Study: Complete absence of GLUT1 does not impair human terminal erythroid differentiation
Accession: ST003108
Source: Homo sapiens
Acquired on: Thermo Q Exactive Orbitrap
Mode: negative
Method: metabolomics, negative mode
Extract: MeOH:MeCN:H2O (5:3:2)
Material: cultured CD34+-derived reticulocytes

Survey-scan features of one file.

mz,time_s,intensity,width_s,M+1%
151.0387,113,2.8e4,3,-
619.2885,113,2.5e4,2,-
557.3199,113,2.4e4,4,26
347.1506,113,1.8e4,2,-
238.9121,113,1.6e4,7,-
371.0843,113,1.3e4,3,-
568.3620,113,1.3e4,11,-
211.1264,113,1.2e4,8,-
304.0358,113,9.1e3,6,-
251.1124,113,8.1e3,8,-
273.1705,113,7.7e3,3,-
419.2467,113,7.7e3,15,-
624.3146,113,6.9e3,2,-
238.0971,113,5.1e3,2,-
508.1212,113,4.7e3,4,-
239.0667,114,4.6e4,1,-
231.1748,114,4.4e4,1,-
249.1491,114,3.3e4,2,-
253.1441,114,3.3e4,2,-
209.1539,114,2.1e4,2,-
205.0861,114,1.3e4,3,-
315.0985,114,1.0e4,3,-
481.3130,114,7.8e3,4,-
239.1283,114,7.3e3,7,-
375.2572,114,7.0e3,8,-
216.0125,114,5.3e3,13,-
291.1997,114,2.5e4,2,-
275.1684,114,1.5e4,2,-
199.1694,114,1.0e4,13,-
271.1548,114,9.2e3,4,-
256.1914,114,8.8e3,3,-
529.2781,114,5.6e3,6,-
262.0252,114,5.5e3,3,-
171.0471,114,4.6e3,3,-
395.1294,114,5.0e4,2,-
323.1684,114,4.8e4,2,-
507.2721,114,4.2e4,2,-
261.0252,114,3.7e4,11,-
451.0859,114,3.5e4,2,-
199.8040,114,3.4e4,2,-
623.3435,114,3.4e4,3,-
531.2723,114,2.9e4,2,-
305.0321,114,2.9e4,8,18
449.1290,114,2.7e4,6,31
150.0005,114,2.5e4,3,-
371.1237,114,2.2e4,2,-
447.1436,114,1.8e4,1,-
621.3048,114,1.1e4,2,-
316.8898,114,1.0e4,4,-
373.2413,114,7.9e3,13,-
273.0748,114,7.3e3,7,-
160.9530,114,6.6e3,5,-
255.1960,114,6.5e3,11,-
140.9847,114,4.6e3,7,-
183.0116,115,4.2e4,4,-
207.1051,115,3.1e4,10,-
409.0987,115,2.2e4,2,-
597.3039,115,2.1e4,2,-
383.0095,115,1.8e4,6,-
295.0855,115,1.5e4,10,-
371.2255,115,9.5e3,13,-
283.1545,115,9.3e3,5,-
556.3199,115,8.1e3,7,-
329.2331,115,8.0e3,2,-
583.3357,115,7.5e3,5,-
634.3341,115,6.6e3,2,-
79.9548,115,6.2e3,4,-
138.8886,115,5.7e3,5,-
382.0132,115,4.1e3,2,-
551.1975,115,3.8e3,2,-
215.1644,115,4.7e4,3,-
533.2880,115,3.7e4,2,-
337.1841,115,2.9e4,2,-
177.0909,115,2.7e4,2,-
305.2151,115,1.7e4,3,-
638.3659,115,1.1e4,3,-
461.1588,115,9.2e3,2,-
580.3608,115,8.6e3,6,-
253.2169,115,8.4e3,6,-
355.2307,115,6.0e3,15,-
410.1613,116,4.6e4,2,-
383.1425,116,4.1e4,2,-
409.1451,116,3.3e4,2,-
557.2873,116,2.6e4,2,-
385.1395,116,1.8e4,2,-
465.1012,116,1.7e4,2,-
426.1343,116,1.2e4,2,-
649.1416,116,1.1e4,2,-
733.4576,116,9.7e3,2,-
676.1607,116,7.2e3,2,-
421.2261,116,4.1e4,2,-
537.3215,116,3.9e4,1,-
269.1755,116,3.3e4,2,-
673.1856,116,1.5e4,3,-
510.3193,116,9.7e3,4,-
218.8514,116,7.7e3,7,-
159.0650,116,6.5e3,17,-
529.3042,117,4.7e4,1,-
457.2438,117,4.5e4,1,-
277.1440,117,4.3e4,2,-
257.1754,117,4.2e4,2,-
559.3035,117,3.8e4,2,-
407.2801,117,3.5e4,2,-
367.2156,117,3.4e4,2,-
373.0448,117,3.1e4,3,26
573.3305,117,2.1e4,1,-
423.1610,117,2.1e4,2,-
576.3663,117,1.9e4,5,29
211.1330,117,1.6e4,6,-
214.8585,117,1.5e4,9,-
269.2119,117,1.4e4,3,-
350.2100,117,1.3e4,3,-
255.1597,117,1.2e4,8,-
483.2607,117,1.1e4,8,-
225.1488,117,1.0e4,4,-
303.1996,117,1.0e4,2,-
482.2540,117,1.0e4,7,-
406.2713,117,9.9e3,13,-
532.3006,117,8.3e3,4,-
395.2387,117,7.8e3,10,-
219.0869,117,7.2e3,9,-
417.1553,117,6.7e3,2,-
389.2363,117,6.4e3,20,-
173.0443,117,5.4e3,9,-
699.2448,117,4.7e4,1,-
424.1770,117,2.5e4,2,-
367.2309,117,1.7e4,2,-
270.2072,117,1.5e4,2,-
479.1173,117,1.1e4,2,-
638.3306,117,1.1e4,2,-
619.3681,117,7.9e3,2,-
285.1703,117,6.9e3,2,-
343.2306,117,4.6e3,5,-
393.1009,118,4.9e4,2,29
378.1528,118,3.5e4,2,-
573.2072,118,3.5e4,1,-
377.1368,118,2.9e4,2,-
351.1341,118,2.8e4,2,-
940.4802,118,2.3e4,5,-
433.0931,118,1.1e4,3,-
380.2569,118,1.1e4,5,-
71.0122,118,6.0e3,7,-
873.5220,118,5.5e3,3,-
353.2153,118,4.7e4,3,24
351.0341,118,3.9e4,2,-
417.2102,118,3.5e4,1,-
217.0862,118,3.2e4,2,-
343.2121,118,2.3e4,2,-
678.3617,118,1.3e4,3,-
538.3137,118,1.3e4,3,-
925.5195,118,8.8e3,5,-
235.1698,118,7.4e3,2,-
403.2879,118,4.8e3,3,-
608.3200,119,1.8e4,2,-
353.0310,119,1.5e4,2,-
316.0567,119,1.2e4,2,-
640.3461,119,7.5e3,2,-
507.1898,119,6.1e3,5,-
247.1697,119,3.9e4,2,-
365.0878,119,3.3e4,2,-
118.9253,119,3.1e4,20,-
267.1136,119,2.9e4,2,-
255.0789,119,2.7e4,2,-
305.0667,119,2.7e4,2,-
229.1803,119,2.1e4,3,-
341.0433,119,1.6e4,2,-
951.5375,119,7.9e3,4,-
192.0655,120,2.0e4,2,-
958.5164,120,1.8e4,4,-
295.1546,120,1.6e4,3,-
481.2990,120,1.0e4,3,-
864.4835,120,6.1e3,2,-
329.2328,120,5.3e3,2,-
823.5725,120,5.0e3,2,-
650.3670,120,2.2e4,2,-
193.0860,120,1.4e4,2,-
404.2546,120,6.0e3,14,-
838.5596,120,4.5e4,5,64
776.5438,120,4.3e4,6,42
802.5597,120,4.1e4,9,59
762.5641,120,3.9e4,7,43
830.4974,120,3.6e4,4,48
366.1650,120,3.2e4,21,-
828.5751,120,3.2e4,6,-
554.3455,120,3.1e4,6,25
774.5287,120,2.9e4,7,60
821.5660,120,2.8e4,11,-
429.1796,120,2.8e4,11,31
782.4969,120,2.8e4,5,40
778.5590,120,2.7e4,7,-
299.1857,120,2.2e4,2,-
877.4909,120,2.1e4,2,83
241.0389,120,2.0e4,4,-
940.9822,120,2.0e4,5,79
832.5120,120,1.9e4,7,70
651.3710,120,1.9e4,1,-
74.9882,120,1.7e4,2,-
827.5632,120,1.7e4,2,-
716.5228,120,1.6e4,7,-
760.5493,120,1.5e4,4,38
